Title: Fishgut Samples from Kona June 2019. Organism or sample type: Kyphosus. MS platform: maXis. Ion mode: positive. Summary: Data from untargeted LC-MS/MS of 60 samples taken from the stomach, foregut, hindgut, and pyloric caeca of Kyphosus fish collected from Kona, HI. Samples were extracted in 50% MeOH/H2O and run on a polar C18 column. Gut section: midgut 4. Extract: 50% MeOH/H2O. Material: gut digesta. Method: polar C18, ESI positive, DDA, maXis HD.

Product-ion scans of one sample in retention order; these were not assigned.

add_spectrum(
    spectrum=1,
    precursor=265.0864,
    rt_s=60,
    data={
    152.0567: 100.0,
    135.0309: 16.1,
    153.0420: 12.2,
    137.0461: 8.0,
    110.0346: 4.5,
    133.0316: 3.0,
    84.0441: 2.9,
    150.0625: 2.5,
    104.0529: 2.4,
    130.0513: 2.3
}
)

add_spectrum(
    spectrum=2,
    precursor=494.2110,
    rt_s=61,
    data={
    494.2090: 100.0,
    199.1083: 44.0,
    231.0780: 27.8,
    476.2026: 10.5,
    353.1663: 10.2,
    270.1809: 9.5,
    287.2111: 8.6,
    127.0871: 8.0,
    422.1924: 8.0,
    137.0470: 5.6,
    213.1221: 5.4,
    405.1613: 5.4,
    265.0677: 5.3,
    232.0829: 5.3,
    302.1496: 4.7,
    198.1266: 4.7,
    159.0259: 4.5,
    404.1794: 4.5,
    336.1386: 4.4,
    245.0993: 4.3,
    423.1862: 4.1,
    466.2183: 4.0
}
)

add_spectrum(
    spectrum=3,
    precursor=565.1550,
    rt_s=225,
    data={
    409.0922: 100.0,
    391.0800: 99.2,
    379.0819: 85.6,
    427.1020: 85.4,
    349.0711: 59.2,
    511.1226: 57.6,
    325.0719: 55.1,
    481.1158: 51.8,
    433.0917: 46.4,
    337.0716: 44.5,
    295.0600: 41.9,
    499.1219: 38.3,
    307.0613: 33.9,
    529.1356: 27.3,
    380.0873: 27.1,
    361.0707: 26.7,
    403.0810: 25.0,
    493.1136: 23.8,
    410.0954: 23.4,
    392.0872: 22.8,
    475.1013: 22.7,
    428.1078: 22.5
}
)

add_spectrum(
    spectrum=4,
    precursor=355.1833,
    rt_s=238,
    data={
    352.6772: 100.0,
    355.1885: 46.3,
    353.1709: 34.3,
    86.0978: 31.2,
    110.0730: 28.3,
    233.0704: 25.7
}
)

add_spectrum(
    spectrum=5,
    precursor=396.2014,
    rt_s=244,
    data={
    396.2011: 100.0,
    374.1900: 29.1,
    393.2111: 11.1,
    251.0801: 10.2,
    89.0610: 9.7,
    361.1834: 8.9,
    277.0963: 8.9,
    263.0808: 7.4,
    317.1585: 7.4,
    163.0276: 7.4,
    207.0529: 7.4,
    233.0693: 7.3,
    189.0441: 7.2,
    349.1869: 6.6,
    352.1745: 5.9,
    299.1459: 5.8,
    305.1552: 5.6,
    351.1340: 5.4,
    374.6887: 5.4,
    261.1313: 5.1,
    145.0184: 5.0,
    181.0376: 4.8
}
)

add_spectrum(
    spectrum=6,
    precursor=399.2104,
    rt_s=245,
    data={
    399.2098: 100.0,
    396.7012: 53.7,
    396.2038: 31.5,
    89.0591: 29.9,
    397.2036: 20.2,
    349.1843: 15.8,
    133.0876: 14.1,
    116.0732: 11.5,
    207.0533: 11.1,
    305.1575: 11.1,
    261.1311: 10.3,
    233.0704: 9.3,
    264.1237: 8.6,
    277.0943: 8.6,
    145.0832: 7.4,
    361.1811: 7.3,
    251.0828: 7.1,
    263.0863: 6.9,
    227.1060: 6.7,
    101.0594: 6.6,
    393.2128: 6.5,
    211.0908: 6.4
}
)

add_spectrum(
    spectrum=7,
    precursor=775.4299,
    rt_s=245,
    data={
    775.4287: 100.0,
    86.0964: 1.5,
    136.0748: 1.1,
    473.1458: 0.9,
    129.1004: 0.9,
    199.1110: 0.9,
    186.0865: 0.8,
    311.1687: 0.7,
    173.0878: 0.6,
    101.0706: 0.6,
    226.1191: 0.6,
    245.0779: 0.6,
    231.0596: 0.6,
    244.1646: 0.5,
    89.0620: 0.5,
    256.0894: 0.5,
    499.1992: 0.5,
    173.1252: 0.5,
    344.1036: 0.5,
    563.2919: 0.5,
    133.0862: 0.5,
    187.1431: 0.5
}
)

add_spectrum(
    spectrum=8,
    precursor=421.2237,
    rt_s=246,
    data={
    421.2236: 100.0,
    418.7169: 37.5,
    418.2146: 28.9,
    419.2191: 13.4,
    89.0603: 12.6,
    393.2090: 12.4,
    349.1843: 10.1,
    405.2110: 9.1,
    305.1579: 7.9,
    396.7000: 7.9,
    233.0710: 7.6,
    396.2020: 7.3,
    361.1822: 7.0,
    251.0805: 6.9,
    419.7186: 5.1,
    261.1322: 4.3,
    277.0963: 4.3,
    317.1574: 4.3,
    163.0287: 4.1,
    307.1063: 3.4,
    120.0792: 3.3,
    263.0816: 3.2
}
)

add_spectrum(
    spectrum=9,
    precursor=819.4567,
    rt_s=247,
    data={
    819.4559: 100.0,
    177.1121: 0.6,
    120.0816: 0.5,
    129.1035: 0.5,
    229.1581: 0.5
}
)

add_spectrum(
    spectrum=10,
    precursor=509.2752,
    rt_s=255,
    data={
    509.2748: 100.0,
    506.2646: 16.3,
    506.7674: 12.3,
    507.2695: 4.0,
    437.2367: 3.5,
    493.2582: 2.8,
    481.2602: 2.8,
    349.1821: 2.4,
    393.2117: 2.2,
    89.0602: 2.2,
    133.0858: 2.1,
    484.2543: 2.1,
    449.2345: 1.9,
    305.1564: 1.6,
    405.2114: 1.4,
    484.7566: 1.3,
    251.0793: 1.2,
    277.0987: 1.1,
    261.1312: 1.1,
    361.1843: 1.0,
    317.1566: 0.8,
    177.1121: 0.8
}
)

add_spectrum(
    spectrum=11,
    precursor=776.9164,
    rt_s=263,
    data={
    376.2230: 100.0,
    183.1500: 81.6,
    211.1439: 64.5,
    377.2252: 28.8,
    279.1732: 16.3,
    173.1291: 13.7,
    212.1468: 11.7,
    120.0808: 9.6,
    184.1547: 9.1,
    129.1020: 7.6,
    201.1257: 5.8,
    183.1126: 5.2,
    197.1296: 4.9,
    229.1558: 4.7,
    230.1523: 4.7,
    539.7701: 4.7,
    530.7650: 4.6,
    244.1278: 4.6,
    378.2274: 4.5,
    545.2899: 4.4,
    84.0802: 3.8,
    202.1275: 3.7
}
)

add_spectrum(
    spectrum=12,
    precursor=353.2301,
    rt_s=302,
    data={
    353.2290: 100.0,
    119.0861: 7.1,
    351.2115: 6.2,
    161.1337: 5.1,
    145.1012: 5.0,
    259.0873: 4.8,
    277.1005: 3.8,
    147.1189: 3.8,
    110.0706: 3.7,
    223.0936: 3.3
}
)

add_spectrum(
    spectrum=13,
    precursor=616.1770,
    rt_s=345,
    data={
    616.1763: 100.0,
    557.1650: 41.6,
    558.1684: 14.2,
    614.1793: 9.1,
    559.1704: 3.2,
    555.1705: 3.1,
    498.1476: 3.0,
    423.3257: 1.8,
    441.3374: 1.6,
    499.1598: 1.5,
    543.1479: 1.5,
    383.3326: 1.5,
    556.1616: 1.4,
    540.0054: 1.4,
    475.9957: 1.2,
    141.0195: 1.0,
    477.9904: 1.0
}
)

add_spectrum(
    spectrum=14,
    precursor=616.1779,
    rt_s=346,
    data={
    616.1765: 100.0,
    557.1630: 40.2,
    558.1660: 16.3,
    614.1815: 6.5,
    559.1685: 4.0,
    555.1694: 2.9,
    498.1491: 2.0,
    441.3352: 1.3,
    556.1757: 1.2,
    499.1523: 1.1,
    543.1396: 1.0,
    544.1505: 0.9,
    540.0129: 0.9
}
)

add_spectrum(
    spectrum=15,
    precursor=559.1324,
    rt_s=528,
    data={
    559.1307: 100.0,
    181.0840: 4.1,
    357.0702: 4.0,
    334.2464: 3.8,
    358.0706: 3.7,
    123.1173: 3.2,
    501.3862: 2.9,
    301.0621: 2.7,
    427.1581: 2.7,
    130.0986: 2.6,
    300.0663: 2.5
}
)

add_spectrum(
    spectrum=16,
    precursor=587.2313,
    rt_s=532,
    data={
    587.2277: 100.0,
    511.2121: 17.9,
    483.2187: 17.7,
    527.2097: 16.5,
    545.2502: 15.4,
    543.2402: 13.0,
    513.2238: 12.6,
    485.2389: 9.9,
    529.2258: 9.1,
    544.2456: 7.5,
    512.2161: 6.6,
    184.8859: 6.2,
    484.2239: 6.2,
    515.2404: 6.1,
    528.2074: 5.0,
    487.2082: 4.8
}
)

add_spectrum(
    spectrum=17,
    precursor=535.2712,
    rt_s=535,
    data={
    535.2716: 100.0,
    282.2773: 7.9,
    507.2785: 5.5,
    476.2595: 4.4
}
)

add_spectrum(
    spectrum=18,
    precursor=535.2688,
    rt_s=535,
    data={
    535.2728: 100.0,
    282.2793: 6.3,
    476.2575: 4.2,
    463.2885: 3.7,
    479.2636: 3.6,
    507.2808: 3.2,
    184.8885: 2.7
}
)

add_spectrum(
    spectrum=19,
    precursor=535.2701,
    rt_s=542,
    data={
    535.2711: 100.0,
    507.2774: 11.8,
    447.2152: 3.8,
    509.2955: 3.3,
    508.2842: 3.2,
    282.2785: 3.2,
    437.2637: 3.1,
    435.2565: 2.9,
    533.2538: 2.7,
    184.8907: 2.5,
    448.2463: 1.9,
    436.2585: 1.9,
    517.2659: 1.8,
    463.2883: 1.6,
    510.2921: 1.6,
    506.2310: 1.4,
    434.2451: 1.3,
    449.2611: 1.3
}
)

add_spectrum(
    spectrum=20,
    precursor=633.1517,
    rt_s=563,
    data={
    633.1497: 100.0,
    264.2690: 13.3,
    265.2707: 6.2,
    357.0685: 4.2,
    355.0742: 3.4,
    252.2686: 3.3,
    282.2764: 3.2,
    356.0714: 2.8,
    184.0713: 2.1
}
)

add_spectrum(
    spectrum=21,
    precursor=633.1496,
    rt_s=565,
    data={
    633.1494: 100.0,
    264.2699: 8.3,
    357.0685: 3.8,
    356.0701: 3.2,
    265.2719: 3.0,
    401.2597: 2.5,
    361.0202: 2.4,
    184.8913: 2.2,
    225.0605: 1.9,
    358.0694: 1.9,
    282.2799: 1.7,
    494.4911: 1.7,
    184.0735: 1.6,
    355.0644: 1.6,
    266.2728: 1.4,
    299.0619: 1.4,
    285.0078: 1.4,
    331.1028: 1.4,
    123.0426: 1.4,
    301.0638: 1.3
}
)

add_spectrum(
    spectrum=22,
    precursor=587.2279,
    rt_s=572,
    data={
    587.2291: 100.0,
    299.1383: 22.8,
    511.2185: 20.2,
    543.2433: 16.7,
    483.2203: 13.0,
    545.2589: 9.8,
    485.2292: 9.0,
    513.2347: 8.2,
    184.8884: 8.0,
    484.2210: 7.2,
    486.2337: 6.2,
    346.7832: 5.7,
    527.2128: 5.6,
    209.0788: 4.7,
    530.2294: 4.7
}
)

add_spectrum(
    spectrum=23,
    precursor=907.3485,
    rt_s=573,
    data={
    907.3497: 100.0,
    283.0182: 3.1,
    839.4930: 1.1,
    627.5297: 1.0,
    515.1995: 0.9,
    305.9821: 0.8
}
)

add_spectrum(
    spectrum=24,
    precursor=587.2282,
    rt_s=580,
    data={
    587.2275: 100.0,
    483.2157: 12.0,
    511.2084: 10.0,
    545.2475: 9.3,
    543.2477: 9.1,
    527.2044: 8.6,
    485.2326: 8.4,
    544.2393: 6.6,
    513.2330: 5.6,
    484.2263: 5.4,
    529.2299: 5.2,
    486.2270: 5.1,
    299.1377: 5.0,
    457.2346: 4.9,
    455.2187: 4.8,
    512.2278: 4.0,
    514.2274: 4.0,
    346.7994: 4.0,
    334.2346: 3.8,
    446.7162: 3.8
}
)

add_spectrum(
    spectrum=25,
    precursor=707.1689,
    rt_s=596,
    data={
    707.1693: 100.0,
    184.0741: 37.5,
    185.0798: 4.3,
    299.0632: 2.3,
    355.0647: 2.0,
    357.0693: 2.0,
    285.0092: 1.9,
    184.8882: 1.9,
    287.0086: 1.9,
    362.0163: 1.8,
    522.4138: 1.6,
    431.0908: 1.6
}
)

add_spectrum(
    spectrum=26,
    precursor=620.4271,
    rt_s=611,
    data={
    620.4312: 100.0,
    540.0082: 49.4,
    477.9902: 24.4,
    558.0179: 15.0,
    455.9854: 13.3,
    264.2696: 12.4,
    393.9693: 12.3,
    541.0143: 11.6,
    413.9714: 10.6,
    475.9958: 8.8,
    158.9653: 8.6,
    415.9716: 8.1,
    457.9870: 7.5,
    478.9845: 5.8,
    331.9547: 5.6,
    353.9608: 4.8,
    90.9757: 4.6,
    236.2376: 4.4,
    248.9882: 4.3,
    391.9785: 4.2,
    226.9505: 4.1,
    184.8909: 3.7
}
)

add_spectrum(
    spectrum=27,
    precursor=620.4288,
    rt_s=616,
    data={
    620.4291: 100.0,
    540.0079: 53.1,
    558.0190: 24.5,
    393.9733: 16.9,
    264.2665: 16.7,
    477.9865: 15.3,
    415.9725: 13.6,
    413.9771: 13.2,
    475.9951: 9.4,
    331.9522: 7.7,
    541.0032: 6.6,
    455.9813: 6.3,
    282.2788: 4.9,
    476.9930: 4.9,
    265.2777: 4.9,
    216.9235: 4.6,
    373.9622: 4.4,
    618.4176: 4.4,
    493.9979: 4.2,
    158.9615: 4.0,
    351.9649: 4.0,
    329.9588: 3.9
}
)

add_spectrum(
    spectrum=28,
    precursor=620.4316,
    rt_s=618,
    data={
    620.4298: 100.0,
    540.0051: 49.8,
    264.2695: 28.9,
    558.0190: 25.1,
    475.9902: 16.8,
    477.9928: 15.2,
    393.9674: 7.7,
    331.9576: 7.4,
    455.9904: 6.7,
    541.0093: 4.8,
    559.0223: 4.4,
    457.9839: 4.3,
    415.9728: 4.1,
    413.9768: 4.1,
    395.9631: 3.7,
    282.2791: 3.5,
    216.9294: 3.3,
    604.6021: 3.3,
    618.4150: 3.0,
    478.9736: 2.9,
    416.9612: 2.8,
    247.9371: 2.7
}
)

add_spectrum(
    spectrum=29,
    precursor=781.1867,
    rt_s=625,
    data={
    781.1872: 100.0,
    184.0726: 9.3,
    216.9236: 7.6,
    356.0706: 5.0,
    226.9505: 4.8,
    359.0255: 4.4,
    299.0584: 4.4,
    357.0676: 4.3,
    218.9205: 4.1,
    355.0697: 3.4,
    158.9640: 3.1,
    301.0553: 3.0,
    360.0339: 2.8,
    223.0653: 2.8,
    285.0145: 2.8,
    200.9491: 2.3,
    361.0233: 2.3
}
)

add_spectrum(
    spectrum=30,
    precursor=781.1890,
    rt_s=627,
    data={
    781.1858: 100.0,
    357.0672: 8.8,
    355.0703: 7.4,
    216.9228: 6.8,
    371.1009: 4.9,
    356.0688: 4.3,
    158.9646: 4.2,
    299.0607: 3.7,
    226.9502: 3.6,
    223.0620: 3.4,
    431.0875: 3.1,
    301.0640: 2.9,
    372.1020: 2.8,
    779.5261: 2.8,
    184.0745: 2.7,
    218.9198: 2.7,
    285.0146: 2.6,
    287.0063: 2.5,
    286.0087: 2.3,
    373.0953: 2.3,
    343.0157: 2.2,
    282.0507: 1.9
}
)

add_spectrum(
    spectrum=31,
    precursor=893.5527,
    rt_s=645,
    data={
    539.2417: 100.0,
    540.2446: 39.4,
    893.5551: 38.1,
    615.2593: 27.2,
    616.2635: 11.2,
    541.2463: 5.5,
    226.9519: 4.4,
    570.2617: 3.4,
    216.9233: 3.3,
    617.2637: 3.0,
    583.2386: 2.9,
    614.2455: 2.9,
    352.8939: 2.5,
    542.2519: 2.1
}
)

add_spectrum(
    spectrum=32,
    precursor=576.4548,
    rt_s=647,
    data={
    576.4590: 100.0,
    334.2351: 14.0,
    216.9178: 8.7,
    158.9634: 7.4,
    218.9179: 6.0,
    352.2504: 5.9,
    299.1231: 5.2,
    206.8912: 5.1,
    80.9481: 5.0,
    135.0008: 4.8,
    90.9781: 4.7
}
)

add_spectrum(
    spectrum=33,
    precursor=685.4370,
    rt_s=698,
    data={
    685.4374: 100.0
}
)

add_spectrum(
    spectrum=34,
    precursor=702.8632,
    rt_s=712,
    data={
    226.9522: 100.0,
    158.9634: 26.1,
    634.4406: 20.3,
    362.9291: 11.9,
    635.4454: 10.4,
    123.0412: 7.3,
    636.4532: 6.0,
    294.9413: 5.7,
    430.9143: 5.7
}
)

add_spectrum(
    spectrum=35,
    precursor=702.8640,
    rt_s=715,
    data={
    226.9518: 100.0,
    158.9644: 24.2,
    634.4482: 14.2,
    90.9784: 10.9,
    294.9385: 9.8,
    362.9264: 7.8,
    635.4404: 6.8,
    430.9190: 4.9
}
)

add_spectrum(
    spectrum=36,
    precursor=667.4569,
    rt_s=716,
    data={
    667.4539: 100.0,
    226.9527: 40.8,
    158.9647: 30.5,
    181.0837: 7.8,
    90.9770: 7.4
}
)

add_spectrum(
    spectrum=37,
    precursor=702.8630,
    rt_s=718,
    data={
    226.9520: 100.0,
    158.9643: 26.8,
    362.9267: 15.7,
    634.4483: 11.9,
    90.9759: 9.4,
    635.4456: 7.7,
    294.9399: 4.8,
    430.9105: 4.4
}
)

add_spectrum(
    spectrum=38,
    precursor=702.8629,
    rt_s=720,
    data={
    226.9518: 100.0,
    158.9642: 28.1,
    362.9310: 14.4,
    634.4500: 13.5,
    635.4604: 7.5,
    430.9126: 6.7,
    228.9551: 5.1,
    90.9743: 4.2,
    237.1063: 3.3
}
)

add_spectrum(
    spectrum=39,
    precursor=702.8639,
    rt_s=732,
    data={
    226.9520: 100.0,
    158.9641: 19.9,
    362.9271: 11.9,
    634.4441: 9.7,
    90.9760: 7.2,
    294.9392: 5.8,
    430.9160: 5.0,
    700.6293: 2.9,
    227.9575: 2.8,
    635.4531: 2.8
}
)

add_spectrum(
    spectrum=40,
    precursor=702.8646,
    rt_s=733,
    data={
    226.9521: 100.0,
    158.9643: 17.8,
    362.9293: 16.7,
    634.4461: 10.0,
    90.9758: 7.7,
    294.9382: 7.0,
    635.4504: 4.7,
    430.9171: 4.6,
    363.9280: 2.1
}
)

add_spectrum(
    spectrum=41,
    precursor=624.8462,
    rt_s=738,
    data={
    622.0282: 100.0,
    226.9517: 44.6,
    216.9222: 30.6,
    158.9630: 26.9,
    623.0311: 19.5,
    540.0037: 10.6,
    90.9768: 9.1,
    352.8996: 8.1,
    218.9190: 6.9,
    200.9524: 6.3,
    354.8915: 4.0,
    289.9456: 2.8,
    558.0255: 2.8,
    415.9725: 2.3,
    135.0040: 2.3,
    455.9876: 2.3,
    393.9715: 2.1
}
)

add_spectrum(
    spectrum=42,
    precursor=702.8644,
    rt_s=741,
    data={
    226.9518: 100.0,
    158.9640: 19.5,
    362.9263: 15.7,
    430.9132: 7.5,
    294.9388: 5.2,
    227.9536: 4.4,
    634.4459: 3.9,
    90.9762: 3.9
}
)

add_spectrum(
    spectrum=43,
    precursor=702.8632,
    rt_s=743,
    data={
    226.9521: 100.0,
    158.9642: 23.2,
    184.0747: 13.1,
    362.9263: 11.4,
    90.9770: 9.9,
    430.9128: 7.1,
    294.9416: 5.6,
    227.9548: 5.2,
    634.4455: 2.8
}
)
